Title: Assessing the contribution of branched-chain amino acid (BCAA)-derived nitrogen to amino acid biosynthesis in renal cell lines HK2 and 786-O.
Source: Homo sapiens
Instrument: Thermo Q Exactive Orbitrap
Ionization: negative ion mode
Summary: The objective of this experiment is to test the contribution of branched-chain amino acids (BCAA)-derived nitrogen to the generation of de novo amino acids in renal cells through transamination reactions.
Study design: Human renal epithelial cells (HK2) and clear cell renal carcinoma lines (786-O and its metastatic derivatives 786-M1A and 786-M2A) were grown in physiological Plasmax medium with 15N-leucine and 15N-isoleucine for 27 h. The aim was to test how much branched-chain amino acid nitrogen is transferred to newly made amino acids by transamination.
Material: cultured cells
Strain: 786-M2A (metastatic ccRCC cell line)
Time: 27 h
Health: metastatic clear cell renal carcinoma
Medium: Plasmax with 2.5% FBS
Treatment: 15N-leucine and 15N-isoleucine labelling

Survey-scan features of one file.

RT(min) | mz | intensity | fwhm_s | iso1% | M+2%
12.40 | 213.185 | 6.5e4 | 11 | - | -
12.40 | 642.788 | 6.3e4 | 20 | - | -
12.42 | 363.124 | 1.3e5 | 5 | - | -
12.42 | 338.988 | 9.6e4 | 10 | - | -
12.42 | 194.927 | 8.4e4 | 13 | - | -
12.42 | 414.886 | 6.7e4 | 11 | - | -
12.44 | 282.020 | 4.8e5 | 10 | 25 | -
12.44 | 630.818 | 2.7e5 | 49 | - | -
12.44 | 434.864 | 2.4e5 | 63 | - | -
12.44 | 135.081 | 1.4e5 | 306 | - | -
12.44 | 265.147 | 1.0e5 | 60 | - | -
12.44 | 266.958 | 6.7e4 | 15 | - | -
12.44 | 174.943 | 6.3e4 | 18 | - | -
12.44 | 548.805 | 5.7e4 | 12 | - | -
12.46 | 402.994 | 4.4e5 | 9 | - | -
12.46 | 176.033 | 1.5e5 | 9 | - | -
12.46 | 289.033 | 1.2e5 | 15 | - | -
12.46 | 241.011 | 9.6e4 | 13 | - | -
12.46 | 273.012 | 8.9e4 | 10 | - | -
12.46 | 663.024 | 7.8e4 | 8 | - | -
12.46 | 94.993 | 7.3e4 | 13 | - | -
12.46 | 646.783 | 7.1e4 | 16 | - | -
12.48 | 121.029 | 7.7e5 | 16 | - | -
12.48 | 175.036 | 5.5e5 | 10 | - | -
12.50 | 84.009 | 8.7e5 | 116 | 5 | -
12.50 | 145.014 | 8.6e5 | 8 | - | -
12.50 | 102.056 | 8.2e5 | 5 | - | -
12.50 | 99.926 | 7.9e5 | 6 | - | -
12.50 | 128.035 | 6.9e5 | 5 | - | -
12.50 | 132.030 | 6.6e5 | 8 | - | -
12.50 | 158.944 | 6.2e5 | 5 | - | -
12.50 | 98.967 | 6.2e5 | 5 | - | -
12.50 | 96.966 | 6.0e5 | 28 | - | -
12.50 | 179.056 | 6.0e5 | 5 | - | -
12.50 | 103.999 | 5.8e5 | 37 | - | -
12.50 | 180.951 | 5.6e5 | 45 | - | -
12.50 | 96.967 | 5.3e5 | 6 | - | -
12.50 | 170.996 | 5.3e5 | 86 | - | -
12.50 | 147.030 | 4.8e5 | 5 | - | -
12.50 | 132.946 | 4.5e5 | 5 | - | -
12.50 | 179.884 | 4.5e5 | 6 | - | -
12.50 | 248.973 | 4.2e5 | 8 | - | -
12.50 | 194.905 | 3.7e5 | 6 | - | -
12.50 | 587.029 | 3.2e5 | 9 | 36 | -
12.50 | 89.024 | 3.1e5 | 119 | - | -
12.50 | 185.902 | 3.1e5 | 5 | - | -
12.50 | 192.919 | 2.9e5 | 5 | - | -
12.50 | 336.887 | 2.6e5 | 68 | - | -
12.50 | 238.910 | 2.6e5 | 32 | - | -
12.50 | 111.020 | 2.3e5 | 19 | - | -
12.50 | 135.971 | 2.3e5 | 5 | - | -
12.50 | 176.889 | 2.3e5 | 5 | - | -
12.50 | 76.970 | 2.2e5 | 43 | - | -
12.50 | 220.899 | 2.2e5 | 5 | - | -
12.50 | 136.949 | 2.2e5 | 28 | - | -
12.50 | 133.027 | 2.1e5 | 6 | - | -
12.50 | 685.005 | 1.9e5 | 13 | - | -
12.50 | 122.967 | 1.9e5 | 5 | - | -
12.50 | 169.098 | 1.8e5 | 14 | - | -
12.50 | 184.967 | 1.8e5 | 6 | - | -
12.50 | 161.045 | 1.6e5 | 5 | - | -
12.50 | 124.122 | 1.6e5 | 5 | - | -
12.50 | 166.957 | 1.5e5 | 5 | - | -
12.50 | 151.040 | 1.4e5 | 301 | - | -
12.50 | 116.071 | 1.4e5 | 11 | - | -
12.50 | 254.875 | 1.3e5 | 6 | - | -
12.50 | 164.035 | 1.1e5 | 9 | - | -
12.50 | 140.919 | 1.1e5 | 8 | - | -
12.50 | 159.965 | 1.0e5 | 8 | - | -
12.50 | 188.092 | 8.7e4 | 8 | - | -
12.50 | 180.066 | 8.5e4 | 6 | - | -
12.50 | 180.882 | 8.3e4 | 9 | - | -
12.50 | 674.784 | 8.1e4 | 11 | - | -
12.50 | 156.066 | 7.8e4 | 10 | - | -
12.50 | 130.087 | 6.9e4 | 19 | - | -
12.50 | 167.057 | 5.8e4 | 18 | - | -
12.52 | 142.051 | 9.4e4 | 9 | - | -
12.52 | 631.799 | 7.4e4 | 19 | - | -
12.55 | 98.956 | 6.3e5 | 19 | - | -
12.55 | 94.030 | 9.8e4 | 15 | - | -
12.55 | 114.936 | 8.3e4 | 21 | - | -
12.55 | 149.009 | 8.2e4 | 8 | - | -
12.57 | 289.115 | 9.7e4 | 9 | - | -
12.57 | 94.993 | 6.4e4 | 5 | - | -
12.57 | 182.996 | 5.8e4 | 15 | - | -
12.59 | 125.900 | 2.0e5 | 13 | - | -
12.59 | 196.932 | 2.0e5 | 35 | - | -
12.59 | 219.164 | 9.9e4 | 369 | - | -
12.59 | 200.943 | 9.3e4 | 5 | - | -
12.59 | 572.789 | 5.7e4 | 6 | - | -
12.59 | 194.996 | 5.6e4 | 15 | - | -
12.59 | 638.799 | 5.5e4 | 6 | - | -
12.61 | 168.981 | 6.8e5 | 14 | - | -
12.61 | 112.015 | 1.7e5 | 10 | - | -
12.61 | 209.030 | 1.6e5 | 15 | - | -
12.61 | 118.998 | 1.0e5 | 13 | - | -
12.61 | 548.805 | 7.9e4 | 5 | - | -
12.61 | 176.950 | 7.7e4 | 13 | - | -
12.61 | 574.795 | 6.1e4 | 8 | - | -
12.63 | 536.068 | 2.4e5 | 11 | 31 | -
12.63 | 156.005 | 1.8e5 | 11 | - | -
12.63 | 403.554 | 9.5e4 | 4 | - | -
12.63 | 222.764 | 6.7e4 | 20 | - | -
12.63 | 382.550 | 6.7e4 | 10 | - | -
12.63 | 253.981 | 6.0e4 | 8 | - | -
12.63 | 193.953 | 5.7e4 | 9 | - | -
12.65 | 221.182 | 2.1e5 | 409 | - | -
12.65 | 294.871 | 1.9e5 | 51 | - | -
12.65 | 97.959 | 1.3e5 | 30 | - | -
12.65 | 95.976 | 1.0e5 | 38 | - | -
12.65 | 362.050 | 7.8e4 | 6 | - | -
12.65 | 409.145 | 5.6e4 | 8 | - | -
12.67 | 121.029 | 7.0e5 | 24 | - | -
12.67 | 85.029 | 3.3e5 | 90 | - | -
12.67 | 271.999 | 6.8e4 | 10 | - | -
12.69 | 98.956 | 7.1e5 | 9 | - | -
12.69 | 641.807 | 6.1e4 | 13 | - | -
12.71 | 319.043 | 8.5e4 | 10 | - | -
12.71 | 426.077 | 8.4e4 | 8 | - | -
12.71 | 197.898 | 6.3e4 | 16 | - | -
12.73 | 123.902 | 5.6e5 | 26 | - | -
12.73 | 425.080 | 2.8e5 | 11 | - | -
12.73 | 434.804 | 6.2e4 | 10 | - | -
12.75 | 105.936 | 5.5e5 | 10 | - | -
12.75 | 125.900 | 2.2e5 | 10 | - | -
12.75 | 196.941 | 8.4e4 | 33 | - | -
12.75 | 158.009 | 7.8e4 | 9 | - | -
12.75 | 454.975 | 7.1e4 | 8 | - | -
12.78 | 98.956 | 7.5e5 | 14 | - | -
12.78 | 356.999 | 3.9e5 | 11 | 7 | -
12.78 | 554.822 | 1.5e5 | 32 | - | -
12.78 | 200.986 | 1.3e5 | 61 | - | -
12.78 | 140.071 | 9.1e4 | 6 | - | -
12.78 | 199.133 | 6.2e4 | 13 | - | -
12.80 | 275.088 | 3.4e5 | 10 | - | -
12.80 | 276.085 | 1.7e5 | 10 | - | -
12.80 | 356.989 | 1.6e5 | 10 | - | -
12.80 | 196.866 | 1.4e5 | 18 | - | -
12.80 | 249.170 | 1.1e5 | 72 | - | -
12.80 | 176.943 | 9.8e4 | 11 | - | -
12.80 | 117.928 | 6.0e4 | 8 | - | -
12.82 | 358.947 | 7.9e4 | 11 | - | -
12.84 | 80.965 | 1.9e5 | 72 | - | -
12.84 | 652.799 | 1.5e5 | 42 | - | -
12.84 | 742.067 | 1.2e5 | 10 | 47 | -
12.84 | 303.083 | 7.8e4 | 10 | - | -
12.84 | 96.951 | 7.4e4 | 9 | - | -
12.88 | 354.838 | 4.3e5 | 35 | - | -
12.88 | 125.900 | 1.9e5 | 9 | - | -
12.88 | 219.186 | 9.1e4 | 25 | - | -
12.88 | 75.009 | 6.5e4 | 13 | - | -
12.90 | 570.787 | 6.9e4 | 13 | - | -
12.90 | 224.762 | 5.7e4 | 9 | - | -
12.90 | 432.815 | 5.7e4 | 13 | - | -
12.92 | 138.970 | 6.9e5 | 10 | - | -
12.92 | 472.810 | 5.5e4 | 15 | - | -
12.94 | 125.900 | 2.1e5 | 9 | - | -
12.94 | 114.936 | 9.8e4 | 94 | - | -
12.94 | 355.838 | 8.0e4 | 11 | - | -
12.97 | 129.019 | 1.6e5 | 18 | - | -
12.97 | 194.868 | 1.5e5 | 108 | - | -
12.97 | 576.804 | 8.3e4 | 19 | - | -
12.97 | 414.805 | 7.4e4 | 29 | - | -
12.97 | 163.061 | 7.2e4 | 15 | - | -
12.97 | 296.819 | 6.0e4 | 25 | - | -
12.99 | 88.988 | 6.0e5 | 9 | - | -
12.99 | 186.964 | 2.0e5 | 15 | - | -
12.99 | 289.067 | 1.5e5 | 10 | - | -
12.99 | 228.920 | 1.3e5 | 30 | - | -
12.99 | 456.846 | 1.1e5 | 43 | - | -
12.99 | 94.993 | 1.0e5 | 19 | - | -
12.99 | 338.066 | 5.7e4 | 9 | - | -
13.01 | 402.994 | 4.8e5 | 23 | - | -
13.01 | 179.019 | 1.2e5 | 18 | - | -
13.01 | 403.991 | 9.3e4 | 18 | - | -
13.01 | 335.101 | 5.8e4 | 14 | - | -
13.03 | 284.910 | 2.0e5 | 19 | - | -
13.03 | 480.981 | 1.1e5 | 19 | - | -
13.03 | 236.023 | 7.4e4 | 10 | - | -
13.05 | 744.083 | 3.6e5 | 11 | 37 | 12
13.05 | 282.962 | 3.3e5 | 19 | - | -
13.05 | 110.976 | 8.1e4 | 8 | - | -
13.05 | 135.030 | 5.6e4 | 20 | - | -
13.05 | 176.943 | 5.5e4 | 9 | - | -
13.07 | 371.538 | 8.0e5 | 9 | 26 | -
13.07 | 123.902 | 6.9e5 | 13 | - | -
13.07 | 165.040 | 5.4e5 | 56 | 5 | -
13.07 | 209.030 | 3.4e5 | 29 | - | -
13.09 | 125.900 | 2.1e5 | 8 | - | -
13.09 | 196.941 | 7.0e4 | 16 | - | -
13.09 | 156.961 | 6.0e4 | 11 | - | -
13.11 | 154.965 | 7.5e5 | 58 | - | -
13.11 | 282.952 | 6.6e5 | 10 | - | -
13.11 | 274.056 | 2.4e5 | 11 | - | -
13.11 | 588.074 | 2.0e5 | 11 | 24 | -
13.11 | 275.088 | 9.1e4 | 8 | - | -
13.11 | 196.923 | 8.2e4 | 35 | - | -
13.11 | 332.881 | 5.8e4 | 8 | - | -
13.11 | 262.962 | 5.8e4 | 25 | - | -
13.11 | 275.053 | 5.7e4 | 9 | - | -
